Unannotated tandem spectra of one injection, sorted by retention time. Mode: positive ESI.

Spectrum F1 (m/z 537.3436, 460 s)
++++ > 50 %: 535.331	537.343
+++ 20–50 %: 534.345
++ 5–20 %: 125.096	151.113	191.145	209.117	227.129	245.139	293.214	534.842
+ ≤ 5 %: 109.103	249.147	349.243

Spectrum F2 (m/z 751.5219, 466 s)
++++ > 50 %: 751.523
+++ 20–50 %: 749.448
++ 5–20 %: 748.445
+ ≤ 5 %: 125.097	171.105	211.094	227.128	415.238	437.249	451.261	561.344	563.323	563.356	565.346

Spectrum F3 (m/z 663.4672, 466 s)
++++ > 50 %: 663.469
++ 5–20 %: 661.423
+ ≤ 5 %: 139.116	154.087	167.106	171.101	184.074	193.123	227.128	367.280	545.349	547.357	642.397	660.416

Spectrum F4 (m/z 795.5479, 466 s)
++++ > 50 %: 795.549
++ 5–20 %: 793.466
+ ≤ 5 %: 133.100	155.112	167.109	171.101	189.114	213.110	225.113	227.128	291.195	791.461	791.524	792.457

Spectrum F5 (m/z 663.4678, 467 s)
++++ > 50 %: 663.469
++ 5–20 %: 661.428
+ ≤ 5 %: 125.097	151.110	157.089	167.107	184.075	209.119	213.114	227.129	545.349	546.356	547.364	660.411

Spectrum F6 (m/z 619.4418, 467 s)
++++ > 50 %: 619.442
+++ 20–50 %: 540.009
++ 5–20 %: 393.973	455.990	475.997	477.993	558.019	617.367
+ ≤ 5 %: 321.243	331.954	351.961	413.977	415.974	541.012

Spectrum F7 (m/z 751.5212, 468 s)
++++ > 50 %: 751.522
++ 5–20 %: 749.452
+ ≤ 5 %: 155.107	171.102	184.076	193.123	209.114	227.127	283.022	337.204	561.344	563.332	733.430	748.450

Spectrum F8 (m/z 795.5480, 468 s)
++++ > 50 %: 795.549
++ 5–20 %: 792.466	793.469
+ ≤ 5 %: 135.080	151.111	163.112	171.102	175.113	193.123	227.129	245.140	293.173	419.244	791.472

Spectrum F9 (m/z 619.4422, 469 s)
++++ > 50 %: 619.443
+++ 20–50 %: 540.009
++ 5–20 %: 393.972	415.974	455.989	475.998	477.992	558.021	617.377
+ ≤ 5 %: 289.947	331.956	351.962	413.981	541.016

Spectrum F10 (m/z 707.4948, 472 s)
++++ > 50 %: 707.496
++ 5–20 %: 705.431
+ ≤ 5 %: 125.096	151.114	155.107	171.101	189.119	191.107	227.130	275.202	519.328	547.362	663.382	704.422

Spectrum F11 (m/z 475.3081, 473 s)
++++ > 50 %: 473.348	475.307
++ 5–20 %: 473.290
+ ≤ 5 %: 472.297

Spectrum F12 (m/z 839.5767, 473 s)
++++ > 50 %: 839.575
++ 5–20 %: 837.505
+ ≤ 5 %: 107.088	125.096	191.107	193.121	203.106	227.129	245.137	293.209	393.232	397.219	835.485	836.517

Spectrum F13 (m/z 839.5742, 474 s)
++++ > 50 %: 839.575
++ 5–20 %: 837.489
+ ≤ 5 %: 125.097	135.084	165.091	184.072	227.130	277.180	291.198	543.325	545.347	835.502	835.556	836.485

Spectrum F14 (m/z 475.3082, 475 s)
++++ > 50 %: 473.347
+++ 20–50 %: 475.308
++ 5–20 %: 473.290
+ ≤ 5 %: 133.101

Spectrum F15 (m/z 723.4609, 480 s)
++++ > 50 %: 721.458	723.460
+++ 20–50 %: 720.441
++ 5–20 %: 125.097	149.098	155.107	171.102	227.128	291.199	393.226	397.223	535.361	579.349	675.371

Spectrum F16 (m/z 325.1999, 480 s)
++++ > 50 %: 325.199
++ 5–20 %: 93.072	95.086	98.975	105.069	109.103	116.990	121.104	143.082	147.117	184.210	186.222	269.137
+ ≤ 5 %: 119.085

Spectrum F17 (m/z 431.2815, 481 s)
++++ > 50 %: 431.282
+++ 20–50 %: 121.101	429.264	429.314
++ 5–20 %: 93.069	95.088	149.133	161.097	161.133	165.092	175.112	193.082	277.216	311.293

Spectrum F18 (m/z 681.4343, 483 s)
++++ > 50 %: 681.438
+++ 20–50 %: 679.427
++ 5–20 %: 227.128	678.475
+ ≤ 5 %: 133.088	133.101	163.111	184.072	245.140	335.189	435.274	493.339	677.424	677.478

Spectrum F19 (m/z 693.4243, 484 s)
++++ > 50 %: 691.427	693.424
+++ 20–50 %: 690.427
++ 5–20 %: 125.097	163.112	227.130	341.305	505.313	507.332
+ ≤ 5 %: 123.081	419.242	437.222	511.406	675.423

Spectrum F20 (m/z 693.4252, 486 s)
++++ > 50 %: 691.436	693.424
+++ 20–50 %: 690.436
++ 5–20 %: 125.096	189.114	193.120	211.095	227.128	245.139	275.202	341.310	437.217	505.319	511.397

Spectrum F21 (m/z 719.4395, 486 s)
++++ > 50 %: 717.427	719.441
+++ 20–50 %: 193.121
++ 5–20 %: 125.097	151.111	171.102	227.128	291.197	319.191	415.232	425.214	531.340	533.347	716.442

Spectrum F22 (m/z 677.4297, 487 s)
++++ > 50 %: 675.418	677.430
+++ 20–50 %: 674.429
++ 5–20 %: 125.099	151.113	171.114	184.074	227.130	245.139	351.213	363.218	491.311	561.345	635.380

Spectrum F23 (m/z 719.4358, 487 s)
++++ > 50 %: 717.438	719.440
+++ 20–50 %: 716.442
++ 5–20 %: 151.076	151.111	193.122	227.129	291.197	363.217	419.242
+ ≤ 5 %: 125.099	171.099	195.101	351.210

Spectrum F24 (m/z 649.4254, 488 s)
++++ > 50 %: 647.417	649.425
+++ 20–50 %: 646.400
++ 5–20 %: 107.086	125.094	135.081	149.095	227.130	249.150	333.166	419.241	493.280	531.364
+ ≤ 5 %: 95.086

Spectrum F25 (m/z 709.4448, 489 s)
++++ > 50 %: 707.438	707.492	709.448
++ 5–20 %: 227.130	521.339	706.433
+ ≤ 5 %: 125.097	141.091	171.105	211.097	519.326	563.324

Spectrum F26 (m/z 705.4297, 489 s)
++++ > 50 %: 703.436	705.425
+++ 20–50 %: 702.450
++ 5–20 %: 147.117	183.100	227.128	335.224	419.240	437.219	515.335	517.320	545.347	547.364	587.352

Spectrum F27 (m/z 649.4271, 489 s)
++++ > 50 %: 647.418	649.427
+++ 20–50 %: 646.406
++ 5–20 %: 195.100	531.360
+ ≤ 5 %: 125.096	149.098	161.095	223.137	323.185	333.199	337.199	375.217	491.328

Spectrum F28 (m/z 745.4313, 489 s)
++++ > 50 %: 743.442	745.439
+++ 20–50 %: 742.455
++ 5–20 %: 99.080	123.081	125.097	135.117	137.095	155.106	227.128	265.142	331.193	393.222	557.315

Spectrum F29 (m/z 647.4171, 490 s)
++++ > 50 %: 645.400	647.418
++ 5–20 %: 121.103	125.097	191.107	227.131	333.201	505.308	529.355	531.372	644.413
+ ≤ 5 %: 159.118	275.208	331.185

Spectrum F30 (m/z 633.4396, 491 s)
++++ > 50 %: 631.411	633.442
+++ 20–50 %: 317.174
++ 5–20 %: 249.113	318.177	431.242	630.404
+ ≤ 5 %: 133.101	175.147	195.104	319.189	333.173	335.183	347.222

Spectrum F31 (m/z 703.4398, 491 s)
++++ > 50 %: 701.428	703.441
+++ 20–50 %: 700.443
++ 5–20 %: 125.096	193.125	227.127	291.199	417.254	517.280	517.310	543.354	545.343	547.329	547.376

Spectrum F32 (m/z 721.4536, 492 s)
++++ > 50 %: 719.436	721.453
+++ 20–50 %: 718.462
++ 5–20 %: 123.083	165.089	227.130	533.345	547.370
+ ≤ 5 %: 137.097	181.123	291.198	351.216	355.282	423.197

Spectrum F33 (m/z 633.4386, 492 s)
++++ > 50 %: 631.417	633.444
+++ 20–50 %: 317.175
++ 5–20 %: 125.097	167.075	249.149	318.179	319.189	630.406
+ ≤ 5 %: 135.080	205.124	333.169	335.185	339.255

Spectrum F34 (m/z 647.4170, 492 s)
++++ > 50 %: 645.400	647.420
++ 5–20 %: 289.149	489.325	529.349	531.368	644.394
+ ≤ 5 %: 249.147	275.125	333.170	335.187	349.164	405.259	503.299

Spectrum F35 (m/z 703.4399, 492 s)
++++ > 50 %: 701.427	703.439
+++ 20–50 %: 700.448
++ 5–20 %: 125.096	151.113	153.091	171.103	227.127	245.144	335.189	515.333	529.350	545.344	547.363

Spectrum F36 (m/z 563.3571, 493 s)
++++ > 50 %: 561.366	563.360
++ 5–20 %: 123.041	175.114	193.123	221.153	249.148	277.143	293.174	377.232	421.262	560.327	560.370
+ ≤ 5 %: 163.112

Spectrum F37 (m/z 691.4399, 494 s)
++++ > 50 %: 184.075	689.432	691.436
+++ 20–50 %: 688.423
++ 5–20 %: 131.086	149.096	165.089	171.102	189.116	193.121	227.129	419.241	505.320	545.347

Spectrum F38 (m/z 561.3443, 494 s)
++++ > 50 %: 559.376	561.343
++ 5–20 %: 119.088	125.097	191.105	193.120	277.178	317.169	319.226	335.184	417.261	447.270	545.351	558.355

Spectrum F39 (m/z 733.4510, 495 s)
++++ > 50 %: 731.456
+++ 20–50 %: 730.455
++ 5–20 %: 107.087	125.096	149.096	189.126	191.104	193.118	195.101	227.128	275.200	417.225	547.357	575.364

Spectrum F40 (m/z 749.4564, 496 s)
++++ > 50 %: 747.462	749.452
+++ 20–50 %: 746.455
++ 5–20 %: 184.073	193.121	227.129	317.171	333.204	535.336	631.420	705.434
+ ≤ 5 %: 109.103	265.144	305.137

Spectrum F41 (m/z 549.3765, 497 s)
++++ > 50 %: 547.363	549.378
++ 5–20 %: 509.281	546.354	546.410
+ ≤ 5 %: 375.174

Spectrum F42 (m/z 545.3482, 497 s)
++++ > 50 %: 545.347
+++ 20–50 %: 543.334
++ 5–20 %: 335.220
+ ≤ 5 %: 109.102	171.102	189.114	227.129	319.226	321.241	375.175	417.266	431.236	435.274	487.308

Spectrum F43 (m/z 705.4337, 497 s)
++++ > 50 %: 703.447	705.436
+++ 20–50 %: 702.431
++ 5–20 %: 133.103	171.103	193.119	227.128	275.198	437.218	519.332	545.348	547.361	689.431	701.432

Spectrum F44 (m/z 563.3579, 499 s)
++++ > 50 %: 561.368	563.358
++ 5–20 %: 107.086	109.103	123.081	125.095	193.122	249.146	277.178	310.312	321.242	339.249	403.246	560.337

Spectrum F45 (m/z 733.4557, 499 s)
++++ > 50 %: 731.463	733.445
+++ 20–50 %: 730.451
++ 5–20 %: 123.081	125.098	307.158	335.190	415.230	417.223	437.214	547.359	615.411	671.435	717.469

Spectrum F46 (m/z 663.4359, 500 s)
++++ > 50 %: 661.429	663.438
+++ 20–50 %: 660.418
++ 5–20 %: 125.097	171.103	184.074	249.148	317.176	319.222	333.207	349.200	367.286	545.343	547.357

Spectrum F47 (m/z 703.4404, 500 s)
++++ > 50 %: 701.437	703.440
++ 5–20 %: 125.097	133.103	145.101	165.091	171.102	189.125	227.129	433.226	519.341	543.334	547.362	700.424

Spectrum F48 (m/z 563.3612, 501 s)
++++ > 50 %: 561.345	563.359
+++ 20–50 %: 560.370
++ 5–20 %: 95.050	125.096	201.147	249.145	261.151	321.242	323.252	337.201	421.259	437.255	505.321

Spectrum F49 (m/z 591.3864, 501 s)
++++ > 50 %: 589.375	589.428	591.389
++ 5–20 %: 223.132	393.228	588.386
+ ≤ 5 %: 121.102	227.129	319.194	331.192	431.274	449.253	451.232	588.552

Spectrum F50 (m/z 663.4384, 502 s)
++++ > 50 %: 661.430	663.429
+++ 20–50 %: 660.420
++ 5–20 %: 95.087	181.123	191.105	305.171	317.173	421.253	505.280	545.348	546.345	547.365
+ ≤ 5 %: 335.186

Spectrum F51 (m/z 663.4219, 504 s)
++++ > 50 %: 661.432
+++ 20–50 %: 660.417
++ 5–20 %: 125.095	133.101	193.121	227.127	305.176	317.174	318.174	347.224	545.351	546.355	547.359	548.367

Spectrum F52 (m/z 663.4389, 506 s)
++++ > 50 %: 661.429	663.435
+++ 20–50 %: 660.421
++ 5–20 %: 93.071	125.097	193.124	227.130	249.149	317.171	347.222	365.235	545.348	547.365	603.394

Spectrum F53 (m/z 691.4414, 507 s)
++++ > 50 %: 689.452	691.448
+++ 20–50 %: 227.129	688.447
++ 5–20 %: 189.117	191.105	221.116	397.222	415.237	417.223	433.285	507.368	531.333	567.315

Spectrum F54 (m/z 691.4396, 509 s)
++++ > 50 %: 689.427	691.446
+++ 20–50 %: 688.412	688.449
++ 5–20 %: 125.101	135.081	227.129	277.180	417.233	491.293	505.320	507.373	519.328	531.367

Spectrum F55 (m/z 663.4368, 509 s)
++++ > 50 %: 661.430	663.444
+++ 20–50 %: 660.420
++ 5–20 %: 97.066	153.091	193.120	227.126	333.206	347.219	503.290	545.345	547.348	647.421
+ ≤ 5 %: 133.101

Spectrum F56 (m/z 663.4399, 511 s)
++++ > 50 %: 661.429	663.442
+++ 20–50 %: 660.414
++ 5–20 %: 191.104	347.217	363.228	365.230	391.253	545.346	546.358	547.364
+ ≤ 5 %: 305.169	317.180	519.297

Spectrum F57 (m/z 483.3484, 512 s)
++++ > 50 %: 483.347
++ 5–20 %: 83.052	121.102	123.080	123.119	125.094	149.097	159.116	161.132	167.106	209.116	480.333	481.326
+ ≤ 5 %: 169.117

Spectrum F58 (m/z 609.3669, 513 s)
++++ > 50 %: 607.382	607.413	609.364
+++ 20–50 %: 606.407
++ 5–20 %: 125.099	291.157	307.189	317.174	393.226	394.234	421.260	422.268	465.244	569.376

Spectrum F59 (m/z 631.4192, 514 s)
++++ > 50 %: 629.406	631.421
+++ 20–50 %: 333.169
++ 5–20 %: 317.174	334.174	628.390
+ ≤ 5 %: 107.086	109.101	149.094	167.074	195.099	335.185	425.347	427.350

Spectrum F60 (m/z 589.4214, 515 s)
++++ > 50 %: 589.428
+++ 20–50 %: 317.174
++ 5–20 %: 318.177	587.359	587.550
+ ≤ 5 %: 95.087	171.103	233.117	263.158	293.186	411.358	431.273	569.344	586.374

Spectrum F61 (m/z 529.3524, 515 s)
++++ > 50 %: 319.226	529.350
+++ 20–50 %: 233.115	527.335
++ 5–20 %: 109.102	119.087	149.095	167.107	171.100	201.158	215.179	234.117	320.227	323.256

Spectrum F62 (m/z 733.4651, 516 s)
++++ > 50 %: 731.470	733.462
+++ 20–50 %: 730.462
++ 5–20 %: 171.101	227.128	333.165	437.220	447.270	545.343
+ ≤ 5 %: 151.110	349.200	365.241	415.230	575.367

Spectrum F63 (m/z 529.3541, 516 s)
++++ > 50 %: 529.352
+++ 20–50 %: 233.116	319.225	527.331
++ 5–20 %: 209.117	234.118	320.228	321.238	323.254
+ ≤ 5 %: 109.065	133.102	161.135	231.099	526.317

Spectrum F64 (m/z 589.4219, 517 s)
++++ > 50 %: 589.427
+++ 20–50 %: 317.174	587.358	587.393	587.551
++ 5–20 %: 149.097	318.179	319.186	347.189	586.384
+ ≤ 5 %: 105.070	147.117	249.147	558.017

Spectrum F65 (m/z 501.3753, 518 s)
++++ > 50 %: 501.376
++ 5–20 %: 499.346
+ ≤ 5 %: 81.071	133.102	145.101	165.089	181.083	181.125	249.146	263.162	311.256	387.257

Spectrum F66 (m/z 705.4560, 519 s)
++++ > 50 %: 703.442	705.451
+++ 20–50 %: 702.451
++ 5–20 %: 209.115	227.130	275.206	319.229	393.222	433.223	521.316	545.350	547.360	589.372	689.469

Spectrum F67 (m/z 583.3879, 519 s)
++++ > 50 %: 583.393
++ 5–20 %: 317.170	580.391	580.424	581.385
+ ≤ 5 %: 107.085	139.074	149.096	155.101	161.095	197.079	249.188	311.297	558.014

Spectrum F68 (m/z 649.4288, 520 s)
++++ > 50 %: 647.414	649.428
+++ 20–50 %: 646.433
++ 5–20 %: 153.087	193.123	227.129	491.330	531.362
+ ≤ 5 %: 279.155	309.168	335.151	349.162	431.260	532.375

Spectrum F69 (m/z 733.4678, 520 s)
++++ > 50 %: 731.468	733.468
+++ 20–50 %: 730.465
++ 5–20 %: 133.101	227.129	267.157	269.146	303.165	417.228	418.231	433.243	435.240	449.294	575.377

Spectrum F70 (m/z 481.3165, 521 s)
++++ > 50 %: 481.315
+++ 20–50 %: 479.337
++ 5–20 %: 95.049	113.061	137.100	147.114	161.137	175.113	177.098	201.155	281.174	337.198	363.250	478.319

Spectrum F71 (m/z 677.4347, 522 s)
++++ > 50 %: 675.441
+++ 20–50 %: 674.438
++ 5–20 %: 125.097	149.134	177.089	193.121	249.151	331.189	349.159	363.213	519.321	559.321	561.337	674.389

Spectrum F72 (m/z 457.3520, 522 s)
++++ > 50 %: 457.353
++ 5–20 %: 175.152	201.147	441.329	455.316
+ ≤ 5 %: 107.085	109.103	125.095	135.116	149.099	321.247

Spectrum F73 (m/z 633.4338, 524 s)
++++ > 50 %: 631.421	633.434
++ 5–20 %: 333.169	334.169	335.185	630.418
+ ≤ 5 %: 125.099	159.119	173.133	219.100	317.173	321.238	363.213

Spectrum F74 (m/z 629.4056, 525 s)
++++ > 50 %: 629.402
+++ 20–50 %: 333.167	627.390
++ 5–20 %: 147.117	149.096	275.165	315.160	317.173	441.340	626.356	626.409
+ ≤ 5 %: 529.345	580.348	626.455

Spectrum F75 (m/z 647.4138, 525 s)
++++ > 50 %: 645.431	647.417
+++ 20–50 %: 644.431
++ 5–20 %: 125.098	333.166	333.205	345.204	347.184	349.206	447.308	529.349	531.374
+ ≤ 5 %: 277.180	644.346

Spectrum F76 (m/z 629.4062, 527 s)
++++ > 50 %: 629.403
+++ 20–50 %: 333.168	627.402
++ 5–20 %: 107.086	123.117	133.100	151.073	227.144	315.157	317.175	334.170	425.338	441.346	626.411

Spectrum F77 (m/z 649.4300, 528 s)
++++ > 50 %: 647.421	649.427
+++ 20–50 %: 646.439
++ 5–20 %: 133.100	135.119	149.093	227.124	291.159	351.212	375.217	491.339	531.325	531.369	532.358

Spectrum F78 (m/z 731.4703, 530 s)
++++ > 50 %: 729.462	731.471
+++ 20–50 %: 728.464
++ 5–20 %: 195.101	260.237	431.209	433.227	547.373	639.461	675.467	694.448	694.954	695.457	728.416

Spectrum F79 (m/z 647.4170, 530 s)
++++ > 50 %: 645.432	647.424
++ 5–20 %: 181.084	335.186	361.193	427.361	505.325	529.356	531.371	644.378	644.433
+ ≤ 5 %: 123.040	317.174	530.366

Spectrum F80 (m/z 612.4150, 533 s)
++++ > 50 %: 612.415
+++ 20–50 %: 317.172
++ 5–20 %: 283.264	609.418	610.385
+ ≤ 5 %: 109.102	121.101	125.058	153.093	163.077	183.100	293.177	315.156	318.173

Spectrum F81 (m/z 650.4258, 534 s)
++++ > 50 %: 647.421	647.457	650.423
+++ 20–50 %: 648.419	648.464
++ 5–20 %: 333.205
+ ≤ 5 %: 109.105	121.099	181.085	275.170	305.175	349.165	463.320	531.360

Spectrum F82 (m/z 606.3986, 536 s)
++++ > 50 %: 606.398
+++ 20–50 %: 603.446
++ 5–20 %: 603.389	604.392	604.445
+ ≤ 5 %: 111.079	125.096	135.120	283.264	303.158	305.174	317.175	359.218	487.297

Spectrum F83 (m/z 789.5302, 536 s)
++++ > 50 %: 789.533
+++ 20–50 %: 787.490
++ 5–20 %: 184.074	786.485	786.525
+ ≤ 5 %: 119.088	139.122	167.109	197.078	291.151	359.218	475.299	629.407	785.551

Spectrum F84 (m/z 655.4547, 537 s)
++++ > 50 %: 655.455
+++ 20–50 %: 653.447
++ 5–20 %: 589.353	652.437
+ ≤ 5 %: 107.088	139.076	151.077	197.118	233.112	245.137	361.206	401.232	543.338	628.911

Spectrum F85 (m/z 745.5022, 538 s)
++++ > 50 %: 745.505
+++ 20–50 %: 743.464	743.504
++ 5–20 %: 742.466
+ ≤ 5 %: 191.106	291.123	361.207	363.217	401.231	429.372	431.288	433.225	449.254	629.408

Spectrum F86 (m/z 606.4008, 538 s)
++++ > 50 %: 603.431	606.397
+++ 20–50 %: 604.393
++ 5–20 %: 125.098	133.100	181.085	265.150	277.142	283.260	305.174	307.184	535.341
+ ≤ 5 %: 193.119	263.164

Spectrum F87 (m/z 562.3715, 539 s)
++++ > 50 %: 562.373
+++ 20–50 %: 559.413
++ 5–20 %: 233.116	261.146	282.278	310.312	560.368	560.419
+ ≤ 5 %: 235.128	262.148	263.154	283.285	321.240	405.294

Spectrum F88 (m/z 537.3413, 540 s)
++++ > 50 %: 263.163	535.357	537.341
+++ 20–50 %: 211.096	393.227
++ 5–20 %: 109.103	127.113	256.266	264.168	327.255	349.238	497.322	534.346	534.390

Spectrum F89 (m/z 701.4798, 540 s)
++++ > 50 %: 701.478
+++ 20–50 %: 699.456
++ 5–20 %: 401.229	402.239	698.469
+ ≤ 5 %: 125.095	153.092	349.196	365.199	390.262	417.223	439.376	440.386	547.364

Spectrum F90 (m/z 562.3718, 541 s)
++++ > 50 %: 562.370
+++ 20–50 %: 282.279	310.310	559.360	559.406
++ 5–20 %: 261.145	299.305	309.326	311.310	327.344	411.361	559.127	560.135	560.402

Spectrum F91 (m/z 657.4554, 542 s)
++++ > 50 %: 657.454
+++ 20–50 %: 655.432
++ 5–20 %: 305.173	361.199	363.214	654.457
+ ≤ 5 %: 149.134	227.129	317.171	333.166	347.220	415.235	543.345	545.350

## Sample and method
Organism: Homo sapiens
Acquired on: maXis
Study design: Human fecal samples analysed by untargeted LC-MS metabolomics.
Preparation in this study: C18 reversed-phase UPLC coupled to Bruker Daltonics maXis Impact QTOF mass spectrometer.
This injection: material: feces; method: C18 reversed-phase UPLC, Bruker maXis Impact QTOF
Project: ONR - Human- QTOF
Tags: human, fecal
